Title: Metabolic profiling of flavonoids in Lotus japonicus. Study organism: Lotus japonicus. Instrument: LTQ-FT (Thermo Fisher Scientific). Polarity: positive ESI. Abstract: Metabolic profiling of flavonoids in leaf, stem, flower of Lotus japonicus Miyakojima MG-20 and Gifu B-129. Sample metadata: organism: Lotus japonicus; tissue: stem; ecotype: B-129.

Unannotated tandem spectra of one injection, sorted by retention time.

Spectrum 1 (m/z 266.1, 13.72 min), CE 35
• [249.1 100]

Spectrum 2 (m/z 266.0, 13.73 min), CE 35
• [249.0 100]

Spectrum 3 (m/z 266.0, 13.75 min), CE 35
• [249.0 100]

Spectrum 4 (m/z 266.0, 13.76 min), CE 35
• [249.0 100]

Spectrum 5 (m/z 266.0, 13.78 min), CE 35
• [249.1 100]

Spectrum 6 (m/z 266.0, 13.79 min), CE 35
• [249.0 100]

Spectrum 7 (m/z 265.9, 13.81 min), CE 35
• [249.0 100]

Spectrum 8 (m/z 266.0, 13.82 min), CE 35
• [249.1 100]

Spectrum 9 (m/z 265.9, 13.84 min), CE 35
• [249.1 100]

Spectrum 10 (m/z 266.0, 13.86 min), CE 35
• [249.1 100]

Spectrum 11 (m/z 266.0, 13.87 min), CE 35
• [249.1 100]

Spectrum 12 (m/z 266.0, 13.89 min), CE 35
• [249.0 100]

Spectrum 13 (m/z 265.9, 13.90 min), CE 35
• [249.0 100]

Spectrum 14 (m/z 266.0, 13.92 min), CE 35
• [249.0 100]

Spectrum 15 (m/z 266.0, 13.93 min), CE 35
• [249.1 100]

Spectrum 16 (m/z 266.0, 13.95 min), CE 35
• [249.0 100]

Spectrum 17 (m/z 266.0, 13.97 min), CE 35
• [249.0 100]

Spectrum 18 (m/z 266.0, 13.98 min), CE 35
• [220.2 3]
• [249.1 100]

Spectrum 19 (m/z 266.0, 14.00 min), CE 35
• [249.1 100]

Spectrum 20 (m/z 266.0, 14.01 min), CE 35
• [220.1 3]
• [249.1 100]

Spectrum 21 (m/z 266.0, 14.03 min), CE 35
• [220.2 3]
• [249.1 100]

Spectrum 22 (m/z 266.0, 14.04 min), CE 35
• [220.1 2]
• [249.0 100]

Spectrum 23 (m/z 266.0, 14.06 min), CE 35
• [249.1 100]

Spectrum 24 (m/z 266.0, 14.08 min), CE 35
• [220.1 4]
• [249.1 100]

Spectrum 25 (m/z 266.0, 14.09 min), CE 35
• [220.2 2]
• [249.1 100]

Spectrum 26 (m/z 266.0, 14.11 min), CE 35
• [220.2 3]
• [248.6 8]
• [249.2 100]

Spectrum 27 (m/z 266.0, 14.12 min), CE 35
• [220.1 2]
• [249.0 100]

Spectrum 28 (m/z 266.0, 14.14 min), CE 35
• [249.1 100]

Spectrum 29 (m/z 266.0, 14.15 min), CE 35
• [249.1 100]

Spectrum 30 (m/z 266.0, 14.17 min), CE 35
• [249.0 100]

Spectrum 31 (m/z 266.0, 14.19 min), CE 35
• [249.0 100]

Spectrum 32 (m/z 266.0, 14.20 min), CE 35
• [249.1 100]

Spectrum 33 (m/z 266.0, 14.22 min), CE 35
• [248.5 9]
• [249.1 100]

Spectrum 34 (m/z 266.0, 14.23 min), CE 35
• [249.1 100]

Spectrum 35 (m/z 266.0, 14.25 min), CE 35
• [248.6 16]
• [249.2 100]

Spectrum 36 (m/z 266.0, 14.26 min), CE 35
• [249.0 100]

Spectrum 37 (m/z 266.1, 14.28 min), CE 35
• [249.1 100]

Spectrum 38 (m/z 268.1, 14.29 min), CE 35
• [136.0 100]
• [137.1 7]
• [250.0 2]

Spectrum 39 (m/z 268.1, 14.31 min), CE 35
• [136.0 100]
• [137.1 7]

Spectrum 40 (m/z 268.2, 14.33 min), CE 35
• [136.0 100]
• [137.0 7]
